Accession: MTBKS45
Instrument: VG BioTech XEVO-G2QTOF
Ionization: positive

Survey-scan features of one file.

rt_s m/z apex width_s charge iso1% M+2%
292 207.065 3.7e2 1 - - -
292 158.004 4.7e2 4 - - -
292 333.144 4.4e2 2 - - -
292 635.274 3.8e2 2 - - -
292 140.073 3.4e2 2 - - -
292 615.252 4.1e2 1 - - -
292 342.151 5.7e2 3 - - -
292 329.108 5.7e2 1 - - -
292 377.137 8.7e2 2 - - -
292 329.098 5.6e2 1 2 51 -
292 124.074 4.6e2 1 - - -
292 571.251 4.2e2 1 - - -
292 777.320 3.7e2 0 - - -
293 96.962 5.0e2 1 - - -
293 285.121 3.5e2 1 - - -
293 342.155 4.8e2 4 - - -
293 152.071 4.9e2 1 - - -
294 89.502 3.5e2 0 - - -
294 605.295 6.5e2 3 - - -
294 512.203 5.3e2 1 - - -
294 207.066 5.5e2 2 - - -
294 199.986 4.5e2 2 - - -
294 156.966 4.3e2 1 - - -
294 287.141 4.7e2 2 - - -
295 618.267 4.5e2 3 - - -
295 90.508 3.5e2 2 - - -
295 212.093 6.4e2 3 - - -
295 635.269 5.1e2 2 - - -
295 665.282 8.8e2 1 - - -
295 621.292 3.7e2 1 - - -
295 508.209 7.0e2 2 - - -
295 268.579 6.8e2 2 - - -
295 619.266 4.7e2 1 - - -
295 483.230 6.9e2 2 - - -
295 793.325 3.8e2 1 - - -
295 330.112 7.4e2 1 - - -
295 666.284 4.6e2 2 - - -
295 122.061 4.2e2 1 - - -
295 343.101 3.8e2 2 - - -
295 110.523 3.6e2 1 - - -
295 619.280 4.9e2 2 - - -
295 242.622 3.4e2 2 - - -
295 508.200 3.4e2 1 - - -
296 631.277 4.6e2 1 - - -
296 171.148 4.1e2 1 - - -
296 621.287 3.7e2 1 - - -
296 585.282 3.4e2 1 - - -
296 242.121 7.0e2 2 - - -
296 647.122 3.4e2 2 1 50 -
296 137.988 4.0e2 1 - - -
296 182.965 4.2e2 1 - - -
296 604.289 5.6e2 1 - - -
296 165.092 4.2e2 3 - - -
297 156.967 4.1e2 3 - - -
297 90.506 4.8e2 0 - - -
297 191.144 7.8e2 3 - - -
297 199.989 5.2e2 5 - - -
297 457.207 4.7e2 3 - - -
297 171.149 3.6e2 1 - - -
298 111.523 4.3e2 3 - - -
298 207.141 5.2e2 1 - - -
299 649.284 8.7e2 1 - - -
300 526.223 5.9e2 1 - - -
300 199.990 4.0e2 3 - - -
300 207.066 4.7e2 1 - - -
300 110.522 3.5e2 1 - - -
301 159.965 5.0e2 1 - - -
301 207.157 4.8e2 1 - - -
301 207.160 5.3e2 2 - - -
302 192.148 3.6e2 2 - - -
302 457.207 4.5e2 3 1 38 -
302 439.196 6.8e2 2 - - -
302 116.071 5.1e2 3 - - -
302 209.155 3.5e2 1 - - -
302 133.102 4.8e2 2 - - -
303 90.505 5.2e2 3 - - -
303 156.968 3.8e2 2 - - -
303 229.144 3.8e2 2 - - -
303 158.003 5.2e2 2 - - -
303 139.988 3.5e2 2 - - -
304 191.142 8.3e2 1 - - -
304 199.991 4.1e2 1 - - -
304 647.134 3.6e2 1 - - -
304 169.978 7.6e2 6 - - -
304 111.523 5.7e2 0 - - -
304 90.509 3.8e2 1 - - -
304 113.018 3.5e2 1 - - -
305 159.964 4.3e2 2 - - -
306 98.513 3.6e2 1 - - -
306 573.278 7.1e2 1 - - -
306 621.277 4.4e2 1 - - -
306 314.608 3.5e2 1 - - -
306 171.994 7.2e2 1 - - -
306 199.988 6.1e2 6 - - -
306 574.282 3.4e2 1 - - -
306 636.285 4.1e2 2 - - -
306 110.523 3.8e2 1 - - -
306 337.101 3.7e2 2 - - -
306 631.274 7.3e2 3 - - -
306 602.264 3.7e2 1 - - -
